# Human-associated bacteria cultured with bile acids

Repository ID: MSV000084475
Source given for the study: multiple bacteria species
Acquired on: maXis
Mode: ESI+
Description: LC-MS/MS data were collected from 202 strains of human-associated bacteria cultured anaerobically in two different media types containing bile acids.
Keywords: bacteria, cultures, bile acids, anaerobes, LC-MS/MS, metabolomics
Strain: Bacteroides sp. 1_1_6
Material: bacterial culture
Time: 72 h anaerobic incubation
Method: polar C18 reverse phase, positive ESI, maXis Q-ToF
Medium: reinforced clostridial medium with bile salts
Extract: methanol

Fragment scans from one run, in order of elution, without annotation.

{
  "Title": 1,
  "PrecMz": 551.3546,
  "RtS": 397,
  "productMz": [111.0435,187.1129,200.1187,208.9444,214.1194,233.9226,242.9360,259.1122,270.2322,288.1496,319.0511,343.1459,345.0073,352.8368,364.7907,375.1539,399.2041,425.2044,437.2664,462.8848,465.2408,485.2929,548.4901,549.3335,551.3535],
  "relInt": [6,6,6,5,7,6,3,6,4,8,6,5,5,4,4,5,8,3,4,3,9,4,5,7,100]
}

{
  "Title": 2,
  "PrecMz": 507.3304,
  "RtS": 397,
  "productMz": [98.0345,121.0255,127.0390,128.9536,141.9871,155.0616,172.9558,184.8867,185.8885,186.9220,207.1812,221.1157,224.8824,226.2158,240.9428,257.1789,262.8677,280.8990,345.2373,348.1389,373.2370,374.8139,381.1845,411.1030,437.2596,439.2293,491.1467,507.3266],
  "relInt": [12,8,7,8,5,6,5,10,5,8,5,8,6,8,6,8,5,5,6,5,6,8,10,8,6,6,7,100]
}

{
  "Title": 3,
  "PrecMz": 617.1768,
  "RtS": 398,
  "productMz": [331.9497,393.9756,413.9758,455.9848,477.9898,498.1632,540.0073,543.1445,555.1683,556.1723,557.1653,558.0177,558.1671,559.1709,598.1713,614.1810,615.1764,617.1799],
  "relInt": [3,2,2,2,6,2,13,2,6,4,100,4,38,8,2,19,7,91]
}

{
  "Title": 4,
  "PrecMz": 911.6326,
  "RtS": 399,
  "productMz": [90.9770,158.9616,226.9483,232.9098,253.8753,299.9846,310.9239,318.2164,361.9540,368.8901,458.8688,462.8734,476.1486,504.8779,531.0800,592.2911,606.5513,614.1792,616.1802,617.1996,650.1272,671.5246,726.1297,825.0109,893.1080,907.7828,908.6393,911.6262],
  "relInt": [11,10,13,8,10,10,8,8,9,8,12,7,10,9,10,8,8,12,30,7,10,9,7,8,15,7,8,100]
}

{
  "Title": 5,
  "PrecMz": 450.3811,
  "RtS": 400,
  "productMz": [109.0639,145.1202,165.0772,185.8924,221.1137,224.8792,243.9328,244.8436,251.0766,315.1872,317.2029,345.1453,362.2846,431.1783],
  "relInt": [43,38,32,44,36,30,39,31,42,100,83,25,53,49]
}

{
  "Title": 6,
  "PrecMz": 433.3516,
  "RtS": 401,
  "productMz": [90.9765,158.9626,184.8900,195.1667,204.9196,210.9914,226.9529,245.8573,262.8764,344.2231,359.2247,359.9811,396.2740,414.2422,431.1661,431.2785],
  "relInt": [100,39,38,8,6,6,23,6,9,6,6,6,8,6,7,6]
}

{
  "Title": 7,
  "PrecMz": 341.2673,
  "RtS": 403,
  "productMz": [79.0527,81.0693,85.1007,86.0589,88.0748,97.0631,111.1182,135.1168,136.1189,150.1381,163.1491,177.1655,184.8951,185.1682,201.1241,216.9190,227.2162,243.1373,254.2830,297.3378,341.2647],
  "relInt": [11,8,8,8,10,12,11,8,9,7,11,9,5,5,8,5,8,8,9,8,100]
}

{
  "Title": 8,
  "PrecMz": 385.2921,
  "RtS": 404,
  "productMz": [80.9480,145.1062,175.0353,184.8904,186.8946,203.1151,233.1439,265.2764,297.2788,385.2912],
  "relInt": [14,8,5,6,10,5,6,9,6,100]
}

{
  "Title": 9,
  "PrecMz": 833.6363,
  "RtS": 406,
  "productMz": [96.0853,98.9843,104.1063,125.0010,143.0292,156.9505,158.9622,184.0728,184.8915,200.9512,226.9489,228.9570,264.2745,294.8572,350.8724,360.8610,385.0726,562.0955,563.3865,673.4885,701.1373,702.1244,703.1425,754.0894,765.0223,766.0223,831.6979,833.6270],
  "relInt": [6,4,5,5,5,5,6,62,5,8,14,7,4,4,7,6,5,5,5,6,4,9,5,5,5,7,5,100]
}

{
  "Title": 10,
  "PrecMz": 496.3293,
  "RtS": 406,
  "productMz": [90.9748,95.0841,128.9547,153.0897,158.9632,175.0745,180.9336,201.2039,222.9808,226.8783,226.9510,231.1136,254.8761,292.2669,292.8743,310.8315,314.8357,346.7920,347.7852,362.2358,370.1275,383.2985,398.3446,405.7268,473.1658,493.2604,494.3214,496.3289],
  "relInt": [13,6,9,10,68,9,11,7,8,5,100,6,6,6,4,5,6,9,5,6,6,9,5,4,6,5,5,75]
}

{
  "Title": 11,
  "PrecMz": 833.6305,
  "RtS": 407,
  "productMz": [84.0894,90.9771,91.9783,184.0740,184.8968,185.0785,186.0746,197.0783,200.9854,207.9689,226.8821,226.9514,282.2716,352.9100,354.8902,362.8608,362.9315,375.8446,528.1135,533.0435,604.6849,621.1082,633.1519,654.6381,683.1301,702.1396,830.5651,833.6308],
  "relInt": [3,4,4,54,3,6,4,4,4,3,3,41,3,4,6,4,4,3,4,4,3,3,3,7,5,5,4,100]
}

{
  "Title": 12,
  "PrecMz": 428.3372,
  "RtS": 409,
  "productMz": [82.0733,90.9761,123.1152,147.1174,158.9657,185.8906,187.0694,226.8757,226.9526,245.8991,293.0025,297.0758,319.2981,322.7198,360.0247,385.1870,426.4203],
  "relInt": [6,100,6,5,53,7,5,6,22,4,5,6,9,4,8,4,4]
}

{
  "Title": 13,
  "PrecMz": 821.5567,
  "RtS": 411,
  "productMz": [90.9752,138.0580,158.9630,174.9562,184.0739,186.0795,226.9532,259.0935,310.9324,341.1978,342.8875,390.8472,392.8268,408.2423,413.1663,416.8258,416.9609,440.9844,479.0942,505.8341,556.8770,666.1771,704.6752,720.7809,726.1335,779.0566,818.5159,821.5518],
  "relInt": [9,9,19,15,87,10,40,9,16,8,8,8,9,8,9,10,9,8,8,9,7,8,11,8,8,8,10,100]
}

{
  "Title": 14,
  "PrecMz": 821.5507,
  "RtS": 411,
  "productMz": [158.9623,174.9461,181.1901,184.0729,185.0861,193.0807,200.9478,216.9215,252.8775,312.2645,324.9377,377.2435,378.9367,404.9101,431.2823,437.1670,479.1938,483.7534,484.7835,553.5340,581.2956,673.5318,697.1876,758.5707,786.9333,817.6196,819.5168,821.5604],
  "relInt": [9,7,8,63,9,8,9,13,7,8,8,6,8,6,10,7,7,6,6,6,8,7,7,9,9,7,10,100]
}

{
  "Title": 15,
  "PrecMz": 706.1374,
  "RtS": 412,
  "productMz": [90.9745,117.9980,158.9619,200.9511,226.9517,227.9564,294.8623,362.8501,432.8805,437.2230,508.2405,521.1412,522.1564,529.1613,539.1467,576.1136,594.2079,601.1179,616.1370,635.1539,648.1385,649.1248,660.1373,661.1367,670.9775,678.1513,679.1609,688.5195],
  "relInt": [10,6,14,21,100,14,6,8,7,6,5,10,6,7,5,15,6,7,6,6,7,7,7,5,6,21,14,8]
}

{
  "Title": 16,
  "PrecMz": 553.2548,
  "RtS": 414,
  "productMz": [80.9475,82.9447,83.0591,111.0420,146.9993,158.9703,216.9189,217.0273,226.9514,255.1308,264.2669,283.2705,296.3411,310.2188,311.2592,311.2960,343.2342,345.0681,406.1621,411.3784,419.1795,420.2091,437.2608,550.3594,550.6379,551.4050,551.6369,553.2571],
  "relInt": [6,3,5,4,3,4,4,3,3,3,3,3,5,3,3,3,5,3,3,3,9,6,4,3,15,3,16,100]
}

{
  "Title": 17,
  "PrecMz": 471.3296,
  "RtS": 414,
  "productMz": [103.0106,128.9566,131.0383,132.9865,140.0681,184.8867,200.9524,213.1743,293.1717,303.1219,304.8691,315.7304,339.0996,387.2541,469.3007,471.3315],
  "relInt": [12,7,8,6,8,6,82,9,7,4,9,9,8,4,9,100]
}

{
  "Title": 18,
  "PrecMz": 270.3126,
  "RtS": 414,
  "productMz": [100.0804,102.1258,119.0554,125.0560,125.0863,128.0397,135.0002,155.0346,158.9665,159.0889,186.2237,187.2241,189.1122,254.2509,270.3155],
  "relInt": [8,5,4,3,2,5,4,5,4,4,29,3,3,4,100]
}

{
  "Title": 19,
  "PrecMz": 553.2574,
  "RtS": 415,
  "productMz": [90.9757,151.0370,158.9667,164.0791,176.1179,177.0164,216.9335,226.9530,229.0131,284.7903,298.3534,316.9363,346.2317,366.2880,370.3320,375.2994,404.2114,419.1779,420.1892,437.2640,470.2137,482.4357,510.3082,549.4202,550.6319,551.3458,551.6342,553.2538],
  "relInt": [7,1,2,2,2,2,1,2,2,3,4,2,1,2,2,3,2,9,5,2,2,2,2,2,8,1,7,100]
}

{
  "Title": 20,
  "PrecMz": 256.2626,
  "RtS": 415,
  "productMz": [83.0875,95.0485,97.0642,102.0906,116.1080,128.9535,130.1198,139.1127,146.0950,185.8921,202.0929,210.1015,212.2449,232.1169,256.2660],
  "relInt": [11,5,5,10,11,4,4,6,3,4,6,5,4,6,100]
}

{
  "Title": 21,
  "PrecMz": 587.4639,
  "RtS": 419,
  "productMz": [83.0603,87.0498,90.9753,97.1015,128.9541,156.9477,190.9265,200.9507,204.9744,248.8853,265.1411,271.8911,284.2918,296.8837,311.2869,315.0562,338.9356,361.2746,383.0681,475.9995,518.9816,527.3777,528.3657,545.3466,554.3636,555.3489,559.3654,585.3503],
  "relInt": [100,3,7,4,4,3,3,12,4,4,5,4,4,5,3,3,3,4,3,3,5,3,4,3,4,3,3,7]
}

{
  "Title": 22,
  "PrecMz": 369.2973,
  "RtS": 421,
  "productMz": [111.0389,114.0532,124.0481,149.0454,158.9648,162.9966,184.8850,185.8908,186.8861,231.0948,285.3001,310.1708,310.3183,311.1385,312.1375,367.1336,369.2985],
  "relInt": [10,7,7,13,8,11,8,9,13,8,12,7,8,5,4,10,100]
}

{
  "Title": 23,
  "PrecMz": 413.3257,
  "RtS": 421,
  "productMz": [90.9758,104.0623,148.9362,159.9671,176.9931,198.9652,212.0449,253.0315,323.2115,349.1221,357.2335,372.1696,394.2697,410.2524,411.3024,413.3247],
  "relInt": [11,6,4,5,4,8,5,3,6,4,3,6,3,3,3,100]
}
